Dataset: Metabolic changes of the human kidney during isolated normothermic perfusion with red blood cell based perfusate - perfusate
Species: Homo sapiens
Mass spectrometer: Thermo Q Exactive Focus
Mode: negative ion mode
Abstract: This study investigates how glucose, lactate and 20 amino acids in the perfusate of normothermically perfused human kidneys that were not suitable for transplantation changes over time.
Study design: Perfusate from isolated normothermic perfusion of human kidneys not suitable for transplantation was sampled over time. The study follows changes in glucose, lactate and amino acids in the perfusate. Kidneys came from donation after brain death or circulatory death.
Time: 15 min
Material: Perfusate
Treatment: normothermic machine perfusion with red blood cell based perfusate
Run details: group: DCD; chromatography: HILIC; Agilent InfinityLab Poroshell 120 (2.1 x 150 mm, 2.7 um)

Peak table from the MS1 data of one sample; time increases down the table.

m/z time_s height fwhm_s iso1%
95.980 117 4.8e4 8 -
299.201 117 4.5e4 4 -
88.004 117 3.5e4 8 -
307.113 117 3.3e4 5 -
240.094 117 3.3e4 5 -
255.090 117 1.1e5 7 -
312.171 117 9.2e4 7 -
301.128 117 6.4e4 5 -
175.024 117 3.9e4 6 -
116.972 117 2.0e5 11 -
430.193 117 1.6e5 8 23
253.111 117 7.2e4 6 -
180.033 117 6.3e4 7 -
340.202 117 5.6e4 7 -
249.099 117 4.9e4 7 -
160.046 117 4.5e4 6 -
173.957 117 4.2e4 5 -
143.154 118 1.5e5 2 -
217.034 118 9.9e4 6 -
92.025 118 7.8e4 8 -
256.994 118 7.1e4 11 -
204.128 118 5.6e4 8 -
105.019 118 5.4e4 13 -
156.001 118 2.5e5 8 -
158.049 118 1.5e5 8 -
422.116 118 7.1e4 7 -
241.106 118 6.2e4 6 -
151.061 118 5.4e4 6 -
185.048 118 5.1e4 6 -
299.028 118 5.0e4 2 -
254.997 118 4.7e4 10 -
266.151 118 4.2e4 8 -
237.080 118 4.1e4 5 -
224.077 118 6.0e4 6 -
270.088 118 4.6e4 9 -
258.991 118 3.3e4 7 -
325.199 118 3.3e4 4 -
231.019 119 4.6e4 6 -
243.062 119 4.0e4 8 -
265.148 119 2.9e5 8 -
120.035 119 1.1e5 8 -
309.280 119 9.6e4 3 -
309.173 119 7.5e4 9 -
174.059 119 4.8e4 9 -
192.033 119 4.1e4 5 -
231.921 119 3.5e4 2 -
367.358 120 1.6e5 3 26
222.080 120 1.6e5 8 -
236.096 120 1.2e5 7 -
339.326 120 9.7e4 3 -
293.179 120 9.3e4 7 -
307.264 120 7.8e4 3 -
239.129 120 7.4e4 7 -
339.208 120 7.4e4 2 -
363.251 120 6.9e4 2 -
133.992 120 6.3e4 5 -
295.264 120 6.2e4 2 -
381.373 120 6.1e4 3 -
150.002 120 4.0e4 20 -
329.248 120 3.8e4 1 -
297.152 120 2.0e5 8 -
365.267 120 1.2e5 2 -
343.265 120 1.2e5 2 -
344.286 120 1.2e5 2 -
171.012 120 1.1e5 4 -
136.028 120 8.7e4 7 -
199.064 120 7.6e4 7 -
395.389 120 6.6e4 3 -
199.035 120 6.2e4 9 -
197.038 120 6.0e4 10 -
341.249 120 6.0e4 2 -
449.362 120 5.6e4 8 -
207.012 120 5.4e4 7 -
565.520 120 5.3e4 1 -
353.199 120 5.2e4 7 -
157.061 120 4.8e4 6 -
341.205 120 4.8e4 1 -
393.266 120 4.0e4 1 -
136.991 120 4.0e4 6 -
280.069 120 3.8e4 8 -
311.295 120 3.0e5 3 21
337.235 120 2.4e5 2 -
343.284 120 2.3e5 2 -
327.232 120 1.9e5 2 -
192.989 120 1.8e5 8 -
427.379 120 1.7e5 3 30
341.222 120 1.6e5 2 -
140.986 120 1.3e5 13 -
315.041 120 1.2e5 8 -
570.350 120 1.0e5 2 -
301.217 120 1.0e5 2 -
341.269 120 1.0e5 4 -
215.032 120 9.3e4 10 -
317.206 120 9.3e4 2 -
305.248 120 9.0e4 2 -
297.279 120 8.9e4 3 -
329.269 120 8.6e4 3 -
365.236 120 8.4e4 1 -
97.965 120 7.2e4 12 -
425.363 120 6.9e4 8 -
567.535 120 6.6e4 1 -
194.986 120 6.3e4 7 -
353.342 120 5.7e4 3 -
287.081 120 4.7e4 7 -
446.188 120 4.5e4 8 -
270.797 120 4.3e4 3 -
295.107 120 4.2e4 5 -
285.134 120 4.2e4 2 -
202.960 120 3.2e4 8 -
399.348 121 3.0e5 3 30
313.191 121 2.4e5 2 -
280.991 121 2.4e5 2 -
511.473 121 2.3e5 2 -
239.201 121 2.2e5 2 -
539.504 121 2.1e5 2 36
250.112 121 1.8e5 3 -
213.964 121 1.7e5 8 -
332.915 121 1.6e5 10 -
349.204 121 1.6e5 2 -
301.238 121 1.6e5 5 -
542.318 121 1.1e5 2 -
225.069 121 1.0e5 2 -
88.012 121 9.5e4 8 -
289.193 121 9.4e4 2 -
152.002 121 9.0e4 3 -
279.994 121 8.7e4 2 -
179.057 121 8.2e4 4 -
337.204 121 7.7e4 2 -
197.060 121 7.5e4 8 -
421.329 121 7.4e4 3 -
226.006 121 7.1e4 2 -
137.024 121 7.1e4 3 -
124.991 121 7.0e4 8 -
218.991 121 5.5e4 3 -
561.486 121 4.8e4 1 -
445.190 121 4.5e4 2 -
194.049 121 4.2e4 6 -
158.090 121 4.1e4 2 -
340.958 121 4.1e4 2 -
244.961 121 3.6e4 6 -
302.065 121 3.4e4 2 -
121.944 121 2.1e5 15 -
349.352 121 2.0e5 2 -
510.611 121 1.7e5 1 -
313.385 121 1.7e5 2 -
327.253 121 1.6e5 3 -
323.189 121 1.2e5 2 -
251.352 121 9.1e4 2 -
336.374 121 8.6e4 2 -
300.376 121 7.0e4 2 -
357.003 121 6.7e4 9 -
302.984 121 6.5e4 2 -
312.329 121 6.0e4 2 -
173.004 121 5.9e4 8 -
377.450 121 5.1e4 1 -
131.957 121 4.5e4 8 -
609.140 121 3.8e4 1 -
290.347 121 2.8e5 2 16
398.485 121 2.4e5 3 -
213.186 121 2.2e5 3 -
115.040 121 1.7e5 11 -
187.097 121 1.4e5 3 -
404.014 121 1.4e5 9 -
229.058 121 1.1e5 2 -
217.061 121 1.1e5 9 -
338.961 121 1.0e5 3 -
214.047 121 7.4e4 2 -
263.023 121 7.1e4 3 -
223.170 121 6.8e4 2 -
197.076 121 6.8e4 9 -
313.238 121 6.7e4 4 -
187.028 121 6.4e4 1 -
397.479 121 5.3e4 2 -
384.007 121 5.1e4 4 -
219.058 121 4.3e4 8 -
210.931 121 3.7e4 9 -
369.300 121 3.6e4 2 -
152.883 122 2.0e5 11 -
272.062 122 1.2e5 10 -
169.063 122 1.2e5 11 -
326.047 122 1.1e5 4 -
331.918 122 1.1e5 7 -
108.902 122 1.1e5 10 -
243.992 122 7.7e4 3 -
238.343 122 7.4e4 2 -
173.082 122 6.6e4 4 -
110.899 122 6.4e4 12 -
212.839 122 4.2e4 10 -
152.029 122 3.8e4 7 -
281.035 122 3.6e4 3 -
221.970 122 3.4e4 2 -
382.010 122 2.6e5 4 -
150.886 122 2.3e5 12 -
241.012 122 1.1e5 4 -
145.050 122 1.1e5 3 -
248.080 122 1.0e5 2 -
210.842 122 8.9e4 17 -
208.845 122 7.4e4 4 -
233.918 122 5.8e4 11 -
333.220 122 5.6e4 3 -
